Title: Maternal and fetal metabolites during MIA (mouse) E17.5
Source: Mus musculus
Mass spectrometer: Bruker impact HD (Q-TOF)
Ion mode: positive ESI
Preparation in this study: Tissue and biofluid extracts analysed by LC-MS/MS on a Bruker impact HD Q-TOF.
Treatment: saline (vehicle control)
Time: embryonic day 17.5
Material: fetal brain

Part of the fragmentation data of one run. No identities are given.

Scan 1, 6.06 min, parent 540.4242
Product m/z | rel. int. [%]
--- | ---
124.0872 | 7
154.1005 | 7
169.0857 | 9
270.2818 | 66
271.2857 | 23
320.0889 | 8
382.2684 | 8
410.7764 | 10
491.2591 | 10
498.4923 | 17
515.2242 | 11
525.1918 | 7
538.3800 | 7
540.4249 | 100

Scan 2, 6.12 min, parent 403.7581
Product m/z | rel. int. [%]
--- | ---
95.0852 | 15
189.0101 | 18
284.9707 | 17
285.1756 | 16
291.7063 | 15
295.1985 | 15
320.1655 | 15
331.2182 | 55
343.1891 | 29
361.2246 | 17
381.7575 | 33
382.2627 | 19
401.3434 | 16
403.7587 | 100

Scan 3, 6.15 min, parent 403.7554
Product m/z | rel. int. [%]
--- | ---
136.9315 | 37
154.9386 | 54
172.9596 | 53
295.1956 | 38
303.1360 | 39
331.2126 | 50
343.1873 | 100
344.2346 | 36
349.2357 | 37
361.2071 | 86
380.8445 | 48
390.7588 | 48
401.2815 | 55
403.7562 | 42

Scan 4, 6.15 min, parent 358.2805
Product m/z | rel. int. [%]
--- | ---
105.0332 | 7
254.2871 | 13
257.0104 | 9
270.2246 | 7
298.9473 | 5
312.2857 | 9
330.1694 | 6
333.3051 | 10
341.2299 | 12
342.2426 | 11
345.1921 | 9
355.8847 | 6
358.2787 | 100

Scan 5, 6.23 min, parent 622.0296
Product m/z | rel. int. [%]
--- | ---
104.1063 | 5
114.0577 | 5
125.0022 | 4
251.9217 | 8
287.9465 | 5
289.9432 | 7
311.9439 | 5
351.9579 | 7
475.9810 | 5
540.0081 | 12
553.7809 | 5
602.1187 | 5
619.3675 | 9
622.0359 | 100

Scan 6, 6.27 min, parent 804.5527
Product m/z | rel. int. [%]
--- | ---
86.0966 | 11
125.0011 | 6
146.9834 | 27
163.0172 | 5
184.0740 | 83
185.0786 | 5
361.0639 | 5
478.3239 | 6
599.5007 | 14
621.4811 | 12
622.4794 | 12
745.4715 | 23
746.4829 | 13
804.5485 | 100

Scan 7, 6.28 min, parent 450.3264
Product m/z | rel. int. [%]
--- | ---
120.0094 | 12
138.0219 | 92
253.1534 | 8
267.2654 | 7
313.2186 | 8
343.1992 | 7
352.2339 | 8
370.1626 | 9
403.7587 | 11
404.2581 | 8
418.7765 | 8
436.7062 | 8
439.7887 | 7
450.3269 | 100

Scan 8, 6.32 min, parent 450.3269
Product m/z | rel. int. [%]
--- | ---
120.0140 | 26
138.0223 | 69
198.0448 | 22
258.2444 | 12
326.2012 | 17
331.2202 | 34
343.1945 | 10
385.2093 | 11
387.2339 | 13
403.7662 | 26
404.0195 | 14
441.7650 | 11
448.3611 | 13
450.3290 | 100

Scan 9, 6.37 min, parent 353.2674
Product m/z | rel. int. [%]
--- | ---
77.0054 | 9
81.0853 | 14
121.1003 | 12
123.1171 | 10
263.2026 | 12
273.2544 | 9
293.1945 | 14
330.7721 | 9
331.2215 | 13
331.2986 | 26
334.3151 | 12
335.2992 | 19
351.2451 | 15
353.2645 | 100

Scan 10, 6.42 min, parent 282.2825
Product m/z | rel. int. [%]
--- | ---
86.0583 | 6
95.0890 | 8
97.1002 | 19
98.1059 | 13
99.0834 | 7
111.1153 | 9
122.1060 | 7
127.0987 | 6
167.1427 | 16
184.1768 | 6
247.2444 | 16
265.2517 | 17
266.2184 | 7
282.2803 | 100

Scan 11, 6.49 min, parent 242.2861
Product m/z | rel. int. [%]
--- | ---
117.0759 | 11
159.1153 | 7
188.0120 | 10
193.0204 | 9
199.1138 | 4
217.0772 | 12
224.0858 | 14
242.2886 | 100

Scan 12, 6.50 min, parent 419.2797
Product m/z | rel. int. [%]
--- | ---
137.0030 | 4
163.0275 | 6
216.9608 | 5
217.0388 | 4
270.2669 | 6
303.1844 | 6
304.1870 | 7
313.2044 | 14
331.2206 | 16
339.2216 | 4
397.1354 | 6
403.2787 | 4
405.1194 | 5
419.2763 | 100

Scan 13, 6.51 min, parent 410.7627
Product m/z | rel. int. [%]
--- | ---
86.0959 | 15
136.9368 | 15
313.2018 | 16
323.3757 | 14
329.2042 | 14
331.2150 | 49
340.2195 | 20
343.1946 | 100
361.2047 | 59
362.2155 | 24
366.0403 | 14
367.1975 | 29
372.7370 | 15
385.8296 | 17

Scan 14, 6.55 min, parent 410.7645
Product m/z | rel. int. [%]
--- | ---
167.0427 | 16
201.0548 | 21
217.0282 | 17
224.1511 | 15
343.1968 | 100
344.2039 | 20
346.2025 | 17
357.1923 | 15
361.2044 | 52
368.2535 | 14
371.2696 | 14
384.2285 | 17
385.7497 | 15
408.7670 | 17

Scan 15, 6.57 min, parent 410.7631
Product m/z | rel. int. [%]
--- | ---
163.0174 | 18
222.0500 | 11
239.2333 | 10
286.1732 | 17
303.1780 | 15
313.2058 | 16
331.2273 | 16
343.2003 | 100
344.1934 | 19
361.1763 | 19
361.2150 | 25
367.1981 | 13
381.7572 | 21
410.7613 | 32

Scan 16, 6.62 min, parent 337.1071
Product m/z | rel. int. [%]
--- | ---
93.0706 | 11
140.9817 | 9
150.1363 | 12
174.9959 | 8
198.8962 | 10
205.0186 | 10
244.0996 | 10
270.0948 | 10
290.9798 | 14
302.6855 | 15
312.2145 | 13
335.2170 | 9
335.2584 | 11
337.1055 | 100

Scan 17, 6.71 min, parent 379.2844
Product m/z | rel. int. [%]
--- | ---
183.9750 | 67
200.0172 | 100
236.9626 | 47
276.9846 | 67
285.1728 | 56
336.2920 | 44
338.2073 | 56
355.2137 | 50
362.2095 | 44
363.2787 | 72
372.7269 | 56
377.2167 | 58

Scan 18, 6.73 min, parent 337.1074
Product m/z | rel. int. [%]
--- | ---
121.0701 | 16
169.0167 | 11
177.1581 | 8
204.0312 | 8
211.2086 | 8
213.1210 | 10
225.0438 | 8
236.9788 | 7
239.0573 | 18
273.2637 | 9
309.8858 | 12
331.3271 | 12
335.1819 | 8
337.1028 | 100

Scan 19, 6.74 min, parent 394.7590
Product m/z | rel. int. [%]
--- | ---
86.0970 | 54
125.0012 | 18
163.0152 | 15
258.0395 | 15
295.1885 | 17
303.1891 | 87
304.1848 | 21
313.2056 | 50
331.2163 | 100
333.2223 | 16
372.7521 | 34
381.7558 | 70
382.2538 | 62
390.7573 | 15

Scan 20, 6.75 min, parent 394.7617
Product m/z | rel. int. [%]
--- | ---
86.0986 | 22
163.0159 | 20
267.1711 | 15
285.1718 | 22
295.1960 | 15
303.1859 | 100
304.1981 | 13
313.2066 | 30
321.1946 | 21
331.2178 | 91
332.2244 | 13
372.7437 | 33
381.7583 | 55
382.2601 | 27

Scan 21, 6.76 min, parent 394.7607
Product m/z | rel. int. [%]
--- | ---
86.0967 | 24
125.0034 | 13
285.1773 | 23
295.1884 | 19
303.1877 | 67
304.1835 | 31
313.2067 | 50
331.2190 | 100
332.2178 | 28
337.2092 | 13
353.2060 | 17
381.7546 | 69
382.2510 | 30
390.7598 | 17

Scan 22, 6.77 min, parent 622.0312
Product m/z | rel. int. [%]
--- | ---
129.1012 | 4
136.9260 | 5
184.0798 | 5
185.9477 | 4
331.9533 | 6
455.9921 | 5
478.3351 | 4
540.0199 | 8
545.4771 | 6
575.3217 | 5
576.8931 | 4
599.2210 | 6
619.3835 | 10
622.0352 | 100

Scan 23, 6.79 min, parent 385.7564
Product m/z | rel. int. [%]
--- | ---
86.0963 | 31
166.0630 | 17
267.1431 | 17
285.1810 | 35
303.1852 | 55
311.1918 | 100
313.2049 | 30
329.2063 | 69
331.2200 | 92
332.2197 | 44
339.2271 | 31
357.2388 | 18
373.7569 | 21
383.2775 | 33

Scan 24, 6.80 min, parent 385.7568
Product m/z | rel. int. [%]
--- | ---
124.9998 | 45
163.0152 | 27
180.9609 | 27
184.0737 | 49
285.1790 | 23
303.1853 | 36
311.1901 | 78
313.2205 | 28
329.2047 | 73
331.2185 | 100
332.2217 | 25
339.2287 | 32
357.2338 | 38
383.2832 | 43

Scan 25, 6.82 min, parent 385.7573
Product m/z | rel. int. [%]
--- | ---
87.1011 | 17
303.1888 | 61
311.1931 | 65
312.2098 | 24
313.2078 | 46
329.1991 | 37
331.2197 | 100
332.1910 | 19
332.2222 | 22
339.2221 | 22
340.2279 | 21
349.1989 | 16
383.3217 | 18
385.7574 | 56

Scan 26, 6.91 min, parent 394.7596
Product m/z | rel. int. [%]
--- | ---
86.0983 | 13
125.0004 | 15
285.1697 | 23
303.1847 | 100
313.2060 | 36
331.2180 | 95
332.2274 | 30
349.2294 | 17
372.7455 | 20
373.2465 | 19
381.7548 | 58
382.2587 | 24
382.7569 | 14
390.7590 | 15

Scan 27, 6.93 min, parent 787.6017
Product m/z | rel. int. [%]
--- | ---
125.0016 | 4
184.0752 | 100
185.0788 | 12
186.0803 | 4
783.5765 | 16
784.5806 | 12
785.5768 | 3
787.5935 | 3

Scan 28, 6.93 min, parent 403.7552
Product m/z | rel. int. [%]
--- | ---
125.0004 | 37
163.0159 | 21
293.1761 | 30
303.1846 | 40
307.1774 | 19
311.1938 | 33
329.2025 | 39
331.2163 | 100
343.1965 | 36
346.1853 | 21
361.2077 | 52
386.2629 | 32
394.7650 | 60
403.7590 | 85

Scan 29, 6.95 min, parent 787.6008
Product m/z | rel. int. [%]
--- | ---
125.0012 | 6
184.0752 | 100
185.0777 | 14
783.5739 | 15
784.5766 | 13
785.5861 | 4
787.6019 | 6

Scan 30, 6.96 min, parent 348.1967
Product m/z | rel. int. [%]
--- | ---
106.0000 | 6
188.1255 | 5
203.1418 | 8
219.1469 | 7
219.1756 | 100
220.1887 | 11
297.1073 | 9
317.1453 | 20
323.1564 | 7
328.1906 | 6
335.1541 | 45
336.1506 | 6
346.3483 | 5
348.1981 | 71

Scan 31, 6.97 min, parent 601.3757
Product m/z | rel. int. [%]
--- | ---
149.0579 | 18
163.1148 | 66
219.1772 | 29
267.1221 | 82
268.1342 | 12
323.1857 | 100
324.1960 | 36
415.1833 | 20
433.1920 | 11
435.1862 | 12
471.2426 | 56
489.2474 | 32
490.2585 | 12
527.3049 | 24

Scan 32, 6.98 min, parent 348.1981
Product m/z | rel. int. [%]
--- | ---
119.9830 | 7
137.0683 | 8
161.0842 | 8
203.1423 | 8
204.1522 | 8
219.1743 | 72
220.1786 | 26
235.0683 | 12
236.1015 | 8
281.1463 | 8
317.1497 | 11
323.1439 | 7
335.1528 | 58
348.1974 | 100

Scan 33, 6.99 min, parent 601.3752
Product m/z | rel. int. [%]
--- | ---
149.0614 | 17
150.0676 | 14
163.1144 | 71
227.1798 | 15
267.1273 | 67
268.1226 | 33
323.1863 | 100
432.8927 | 14
433.1928 | 19
472.2431 | 15
489.2538 | 36
527.3058 | 65
545.3038 | 24
589.9022 | 15

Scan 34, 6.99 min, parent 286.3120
Product m/z | rel. int. [%]
--- | ---
190.0904 | 13
197.1297 | 6
210.9366 | 14
228.0659 | 9
255.1541 | 6
255.2563 | 6
260.0590 | 11
284.3015 | 23
286.3105 | 100

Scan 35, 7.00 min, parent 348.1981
Product m/z | rel. int. [%]
--- | ---
128.8242 | 11
187.2173 | 11
203.1463 | 22
219.1767 | 100
220.1835 | 11
221.1815 | 11
248.1031 | 13
277.1238 | 12
299.1541 | 11
329.7010 | 11
331.2777 | 14
331.7132 | 11
335.1568 | 35
348.1968 | 70

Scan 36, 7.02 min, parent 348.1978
Product m/z | rel. int. [%]
--- | ---
97.0275 | 9
162.1305 | 9
184.0494 | 7
203.1467 | 9
219.1764 | 55
220.1750 | 26
281.1395 | 9
306.2494 | 6
311.2405 | 9
317.1497 | 18
331.1418 | 6
335.1497 | 15
336.1535 | 9
348.1949 | 100

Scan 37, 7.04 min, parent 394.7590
Product m/z | rel. int. [%]
--- | ---
125.0001 | 14
143.0043 | 16
163.0193 | 15
283.1661 | 12
285.1745 | 22
303.1829 | 86
313.2085 | 49
327.1656 | 18
329.1654 | 21
331.2164 | 100
372.7474 | 42
381.7525 | 36
382.2517 | 41
391.2353 | 22

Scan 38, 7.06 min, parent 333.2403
Product m/z | rel. int. [%]
--- | ---
89.0617 | 6
149.0587 | 5
163.9701 | 8
180.0022 | 7
186.9734 | 3
205.0854 | 8
231.0943 | 5
245.2337 | 8
285.9335 | 3
292.9672 | 6
331.2119 | 4
333.2388 | 100

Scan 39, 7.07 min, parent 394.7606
Product m/z | rel. int. [%]
--- | ---
85.0680 | 26
124.9978 | 34
185.0017 | 31
199.0664 | 34
303.1908 | 44
321.1929 | 39
331.2202 | 100
332.2232 | 51
368.2167 | 29
373.2355 | 31
381.7176 | 29
381.7540 | 68
383.2539 | 29
391.2269 | 29

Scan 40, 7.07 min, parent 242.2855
Product m/z | rel. int. [%]
--- | ---
116.0151 | 7
242.2840 | 100

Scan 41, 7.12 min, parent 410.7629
Product m/z | rel. int. [%]
--- | ---
86.1036 | 17
125.0029 | 22
184.0746 | 22
311.1947 | 15
312.2525 | 18
331.2208 | 50
341.1737 | 14
343.1988 | 100
361.2049 | 44
367.1964 | 20
370.2144 | 14
385.7706 | 17
390.7429 | 17
410.7622 | 66

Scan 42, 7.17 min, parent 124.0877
Product m/z | rel. int. [%]
--- | ---
78.0356 | 12
94.9286 | 46
102.9677 | 23
109.0318 | 39
111.9656 | 37
115.9680 | 21
124.0906 | 100

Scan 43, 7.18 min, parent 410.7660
Product m/z | rel. int. [%]
--- | ---
124.9955 | 17
153.0242 | 20
163.0168 | 43
193.0389 | 18
268.1448 | 19
311.1933 | 18
313.2061 | 32
314.2116 | 16
331.2192 | 31
343.1988 | 100
361.2052 | 98
381.7582 | 30
406.2899 | 20
410.7613 | 73

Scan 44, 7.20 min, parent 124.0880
Product m/z | rel. int. [%]
--- | ---
78.0323 | 32
80.0502 | 39
101.9490 | 35
106.0302 | 41
115.9637 | 35
124.0865 | 100

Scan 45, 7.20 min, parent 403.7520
Product m/z | rel. int. [%]
--- | ---
120.0831 | 66
166.0879 | 100
184.0784 | 31
311.1931 | 71
313.2062 | 35
329.2042 | 42
331.2268 | 80
343.1993 | 84
344.2038 | 33
372.7584 | 33
385.7524 | 74
385.9345 | 28
394.7655 | 49
395.2591 | 33

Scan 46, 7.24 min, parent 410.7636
Product m/z | rel. int. [%]
--- | ---
153.0238 | 23
163.0137 | 37
169.9947 | 23
241.0742 | 24
331.2155 | 100
332.2263 | 35
343.1887 | 61
357.1934 | 32
358.1707 | 23
361.2016 | 71
372.7460 | 25
391.2290 | 23
408.2578 | 29
410.7599 | 64

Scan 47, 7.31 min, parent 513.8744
Product m/z | rel. int. [%]
--- | ---
239.2404 | 32
257.2448 | 18
311.1901 | 35
313.2092 | 39
329.1946 | 34
331.2173 | 93
385.7547 | 100
386.2574 | 37
386.7631 | 20
394.7588 | 66
395.2603 | 40
476.3175 | 53
478.3269 | 64
479.3324 | 19

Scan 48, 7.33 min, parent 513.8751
Product m/z | rel. int. [%]
--- | ---
293.1802 | 28
311.1948 | 48
312.1942 | 24
313.2047 | 24
329.1994 | 32
331.2174 | 100
385.7544 | 89
386.2624 | 25
394.7552 | 72
395.2639 | 38
450.2954 | 22
476.3128 | 72
478.3330 | 46
479.3426 | 22

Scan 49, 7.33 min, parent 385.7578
Product m/z | rel. int. [%]
--- | ---
89.9779 | 18
216.9804 | 16
303.1861 | 22
311.1897 | 100
312.1854 | 21
313.2045 | 67
328.7902 | 20
329.1998 | 74
331.2133 | 73
332.2133 | 20
354.2428 | 18
383.2762 | 32
383.3220 | 17
385.7586 | 30

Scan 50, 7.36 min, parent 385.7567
Product m/z | rel. int. [%]
--- | ---
124.9954 | 15
180.9595 | 18
181.0250 | 24
184.0781 | 24
295.1958 | 16
311.1899 | 59
312.1958 | 23
313.2041 | 45
329.2003 | 53
331.2159 | 100
332.2173 | 40
349.2292 | 25
362.9565 | 16
385.7607 | 24

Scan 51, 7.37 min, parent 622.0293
Product m/z | rel. int. [%]
--- | ---
133.0820 | 6
184.0775 | 38
246.9260 | 6
267.9541 | 6
287.9491 | 12
345.0327 | 7
375.2582 | 6
455.9944 | 8
478.3431 | 9
540.0009 | 15
565.2234 | 7
575.3420 | 6
619.3464 | 7
622.0261 | 100

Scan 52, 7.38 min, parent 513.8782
Product m/z | rel. int. [%]
--- | ---
125.0010 | 32
311.1924 | 80
329.2061 | 52
331.2171 | 49
349.2258 | 18
385.7507 | 62
386.2657 | 38
386.7653 | 20
394.7603 | 74
395.2610 | 21
404.2709 | 18
476.3123 | 68
478.3277 | 100
479.3315 | 27

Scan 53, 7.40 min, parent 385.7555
Product m/z | rel. int. [%]
--- | ---
86.0982 | 20
163.0195 | 32
184.0741 | 19
216.9803 | 40
293.1882 | 25
311.1952 | 90
313.2044 | 25
314.2128 | 23
329.2003 | 71
330.2010 | 22
331.2185 | 100
332.2353 | 20
349.2284 | 31
385.7531 | 30

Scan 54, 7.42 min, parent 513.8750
Product m/z | rel. int. [%]
--- | ---
184.0710 | 26
295.1960 | 27
303.1830 | 18
311.1836 | 27
311.1937 | 31
313.2037 | 36
329.2056 | 21
331.2168 | 100
332.2114 | 24
385.7600 | 92
394.7633 | 26
395.2494 | 27
476.3151 | 54
478.3371 | 24

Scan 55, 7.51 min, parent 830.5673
Product m/z | rel. int. [%]
--- | ---
86.0962 | 11
146.9825 | 33
184.0732 | 30
478.3342 | 7
625.5208 | 8
626.5186 | 11
647.5059 | 34
648.5047 | 16
649.5187 | 10
651.5347 | 8
771.4910 | 24
772.4996 | 20
773.5036 | 13
830.5641 | 100

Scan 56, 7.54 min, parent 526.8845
Product m/z | rel. int. [%]
--- | ---
163.0167 | 29
311.1951 | 89
312.1963 | 20
329.2017 | 18
331.2183 | 100
332.2169 | 23
339.2267 | 31
385.7548 | 93
386.2552 | 50
386.7542 | 28
394.7667 | 81
476.3215 | 76
478.3326 | 47
504.3459 | 24

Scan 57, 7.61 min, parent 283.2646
Product m/z | rel. int. [%]
--- | ---
83.0847 | 63
101.0563 | 70
105.0738 | 67
115.0729 | 67
121.1000 | 61
142.1373 | 54
149.1368 | 89
153.1306 | 61
156.1475 | 89
171.1425 | 52
223.2064 | 65
233.9033 | 74
265.2501 | 100
279.9077 | 74

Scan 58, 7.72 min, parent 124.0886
Product m/z | rel. int. [%]
--- | ---
107.0265 | 23
124.0903 | 100

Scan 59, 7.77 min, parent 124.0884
Product m/z | rel. int. [%]
--- | ---
116.9704 | 24
124.0864 | 100

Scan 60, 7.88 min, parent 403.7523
Product m/z | rel. int. [%]
--- | ---
137.0040 | 28
163.0167 | 24
170.0126 | 27
207.2155 | 22
311.1922 | 100
329.1905 | 37
331.2176 | 59
343.2048 | 32
349.2174 | 24
385.7592 | 37
386.2552 | 38
394.7538 | 59
401.3000 | 48
403.7507 | 30
